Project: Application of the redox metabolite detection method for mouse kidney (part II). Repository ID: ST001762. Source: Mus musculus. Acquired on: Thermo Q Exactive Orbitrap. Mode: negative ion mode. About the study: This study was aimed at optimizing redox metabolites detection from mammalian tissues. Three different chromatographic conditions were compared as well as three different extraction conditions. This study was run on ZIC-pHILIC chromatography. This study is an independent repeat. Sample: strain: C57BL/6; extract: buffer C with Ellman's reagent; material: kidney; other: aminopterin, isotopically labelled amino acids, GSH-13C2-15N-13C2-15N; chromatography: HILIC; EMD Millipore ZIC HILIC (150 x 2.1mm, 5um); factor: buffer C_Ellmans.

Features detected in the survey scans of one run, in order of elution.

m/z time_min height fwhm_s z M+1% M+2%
251.201 1.95 3.5e5 7 - - -
643.291 1.95 3.1e5 13 1 44 -
255.247 1.95 3.1e5 4 - - -
274.001 1.95 2.7e5 8 - - -
299.202 1.95 2.3e5 5 - - -
265.157 1.95 2.2e5 8 - - -
295.228 1.95 2.0e5 7 - - -
314.950 1.95 1.9e5 9 - - -
377.009 1.95 1.8e5 6 - - -
239.202 1.95 1.4e5 8 - - -
297.280 1.95 1.3e5 7 - - -
319.228 1.95 1.3e5 4 - - -
340.203 1.95 1.3e5 3 - - -
459.294 1.95 1.1e5 3 - - -
615.172 1.95 1.1e5 9 - - -
440.952 1.96 5.3e5 9 - - -
349.977 1.97 2.3e5 9 - - -
241.181 1.97 1.8e5 15 - - -
273.477 1.97 1.8e5 5 - - -
614.458 1.97 1.4e5 7 - - -
249.186 1.97 1.0e5 4 - - -
352.981 1.97 9.3e4 12 - - -
306.998 1.97 8.3e4 6 - - -
291.124 1.97 7.4e4 4 - - -
456.973 1.99 3.0e5 9 1 25 69
600.324 1.99 4.2e5 17 - - -
197.155 1.99 3.2e5 9 - - -
385.224 1.99 2.9e5 6 1 22 -
524.299 1.99 2.6e5 13 1 37 -
544.267 1.99 1.8e5 9 - - -
307.081 1.99 1.8e5 4 2 40 -
223.028 1.99 1.5e5 10 - - -
782.502 1.99 1.3e5 6 - - -
816.543 1.99 1.3e5 6 - - -
96.970 1.99 1.2e5 23 - - -
395.019 1.99 1.2e5 9 - - -
96.287 1.99 1.1e5 9 - - -
290.990 1.99 1.1e5 10 - - -
485.992 1.99 1.1e5 7 - - -
363.048 1.99 1.0e5 4 - - -
227.165 1.99 1.0e5 6 - - -
316.949 1.99 1.0e5 4 - - -
221.155 1.99 9.2e4 13 - - -
266.151 1.99 7.9e4 6 - - -
310.283 1.99 7.0e4 6 - - -
251.483 2.01 8.3e4 6 - - -
619.291 2.02 7.1e5 12 1 48 -
239.059 2.02 5.3e5 16 - - -
761.550 2.02 4.8e5 22 - - -
478.294 2.02 4.4e5 13 - - -
354.102 2.02 3.1e5 8 - - -
73.029 2.02 3.1e5 147 - - -
765.572 2.02 2.7e5 37 - - -
200.174 2.02 2.7e5 10 - - -
371.208 2.02 2.5e5 7 - - -
481.313 2.02 2.1e5 15 - - -
639.900 2.02 1.6e5 7 - - -
213.186 2.02 1.5e5 15 - - -
348.149 2.02 1.2e5 6 - - -
292.006 2.02 1.0e5 10 - - -
135.030 2.02 9.5e4 23 - - -
237.149 2.02 9.2e4 7 - - -
598.373 2.02 8.7e4 11 - - -
251.129 2.02 8.3e4 3 - - -
330.134 2.02 7.8e4 9 - - -
331.142 2.02 7.8e4 4 - - -
332.974 2.02 7.4e4 7 - - -
537.507 2.02 7.0e4 4 - - -
277.181 2.02 6.7e4 6 - - -
500.278 2.04 5.3e5 13 - - -
571.290 2.04 2.2e5 13 - - -
240.160 2.04 2.1e5 8 - - -
238.145 2.04 1.1e5 8 - - -
601.327 2.04 1.0e5 9 - - -
243.196 2.04 7.9e4 6 - - -
258.007 2.04 8.2e5 7 1 8 -
437.268 2.04 4.5e5 21 1 23 -
114.936 2.04 2.9e5 45 - - -
213.103 2.04 2.1e5 10 - - -
183.139 2.04 2.1e5 9 - - -
597.305 2.04 1.2e5 10 - - -
253.144 2.04 1.1e5 10 - - -
266.139 2.04 1.1e5 7 - - -
211.170 2.04 9.7e4 7 - - -
496.268 2.04 8.9e4 9 - - -
461.249 2.04 7.1e4 4 - - -
628.328 2.06 5.4e5 15 1 33 -
427.213 2.06 1.1e5 8 1 13 -
226.145 2.07 5.1e5 9 1 16 -
130.931 2.07 4.5e5 71 - - -
464.314 2.07 1.8e5 12 - - -
486.344 2.07 1.8e5 13 - - -
572.293 2.07 1.1e5 5 - - -
840.545 2.07 1.1e5 12 - - -
463.283 2.07 9.7e4 15 - - -
376.973 2.07 9.3e4 7 - - -
486.184 2.07 6.6e4 4 - - -
480.310 2.09 7.8e5 16 - - -
169.123 2.09 6.9e5 10 1 11 -
239.165 2.09 3.1e5 10 - - -
460.328 2.09 2.9e5 13 1 27 -
606.342 2.09 1.9e5 9 1 27 -
225.150 2.09 1.9e5 6 - - -
282.044 2.09 1.5e5 9 - - -
101.024 2.09 1.4e5 21 - - -
479.298 2.09 1.4e5 15 - - -
300.935 2.09 1.3e5 8 - - -
462.299 2.09 1.3e5 13 1 32 -
87.009 2.09 1.1e5 15 - - -
213.150 2.09 1.1e5 7 - - -
612.391 2.09 1.0e5 6 - - -
118.041 2.09 9.4e4 18 - - -
508.327 2.09 8.1e4 9 - - -
789.531 2.09 7.8e4 6 - - -
398.328 2.09 6.8e4 15 - - -
604.326 2.11 6.0e5 15 1 31 -
568.363 2.11 8.4e4 9 - - -
246.117 2.11 7.8e4 6 - - -
556.281 2.11 6.7e4 21 - - -
167.108 2.12 1.5e5 9 - - -
570.342 2.12 1.4e5 13 1 40 -
540.330 2.12 1.0e5 11 - - -
343.192 2.12 9.9e4 11 - - -
484.328 2.12 8.9e4 16 - - -
450.263 2.12 8.7e4 13 - - -
224.129 2.12 8.4e4 6 - - -
419.048 2.12 8.4e4 6 - - -
199.000 2.12 8.1e4 18 - - -
71.014 2.12 7.5e4 26 - - -
105.019 2.12 7.2e4 6 - - -
311.223 2.12 7.0e4 6 - - -
354.962 2.13 7.3e4 9 - - -
452.278 2.14 8.4e5 15 1 22 4
435.252 2.14 4.0e5 16 1 29 -
151.040 2.14 3.6e5 57 - - -
542.346 2.14 3.4e5 21 - - -
243.992 2.14 2.6e5 8 - - -
316.040 2.14 2.5e5 10 1 16 19
80.965 2.14 2.3e5 40 - - -
433.236 2.14 2.1e5 16 1 38 -
476.278 2.14 2.1e5 15 1 27 -
244.155 2.14 2.1e5 7 - - -
132.929 2.14 1.8e5 34 - - -
212.129 2.14 1.4e5 9 - - -
212.012 2.14 1.4e5 7 - - -
88.004 2.14 1.0e5 25 - - -
272.050 2.14 9.7e4 7 - - -
850.566 2.14 7.9e4 12 - - -
372.070 2.14 7.8e4 9 - - -
90.971 2.14 7.0e4 21 - - -
290.116 2.14 7.0e4 4 - - -
487.347 2.14 6.7e4 4 - - -
407.221 2.14 6.6e4 7 - - -
135.045 2.14 6.6e4 12 - - -
436.283 2.16 2.4e5 15 - - -
183.103 2.16 2.4e5 13 - - -
210.114 2.16 1.9e5 7 - - -
494.325 2.16 1.6e5 15 - - -
166.040 2.16 1.4e5 12 - - -
86.000 2.16 1.3e5 25 - - -
559.335 2.16 1.1e5 16 - - -
150.056 2.16 9.1e4 9 - - -
127.113 2.16 8.5e4 7 - - -
395.257 2.16 7.3e4 12 - - -
457.235 2.18 9.1e4 13 1 42 -
200.129 2.19 4.1e5 9 - - -
155.108 2.19 3.0e5 12 - - -
554.311 2.19 1.8e5 18 1 30 -
412.117 2.19 1.3e5 6 - - -
167.038 2.19 1.2e5 9 - - -
150.002 2.19 9.8e4 9 - - -
242.052 2.19 8.4e4 7 - - -
175.025 2.19 8.2e4 22 - - -
119.050 2.19 7.5e4 12 - - -
344.027 2.19 7.2e4 8 - - -
369.313 2.19 7.0e4 7 - - -
198.114 2.21 3.8e5 10 - - -
301.157 2.21 1.9e5 11 - - -
543.349 2.21 1.5e5 19 1 17 -
125.900 2.21 9.8e4 15 - - -
431.218 2.21 8.0e4 15 - - -
272.062 2.21 8.0e4 9 - - -
578.309 2.21 7.6e4 15 - - -
214.018 2.24 1.7e5 10 - - -
141.092 2.24 1.5e5 16 - - -
147.030 2.24 9.5e4 15 - - -
184.020 2.24 8.1e4 7 - - -
233.075 2.24 7.5e4 10 - - -
138.020 2.26 2.7e5 12 - - -
302.061 2.26 2.0e5 10 - - -
197.996 2.26 1.8e5 9 - - -
268.028 2.26 1.2e5 6 - - -
393.981 2.26 1.1e5 10 - - -
224.039 2.26 1.0e5 7 - - -
361.202 2.26 1.0e5 10 - - -
242.176 2.28 2.0e5 8 - - -
305.161 2.28 7.3e4 9 - - -
187.007 2.29 4.0e5 9 - - -
185.987 2.29 3.9e5 13 - - -
137.941 2.29 1.7e5 28 - - -
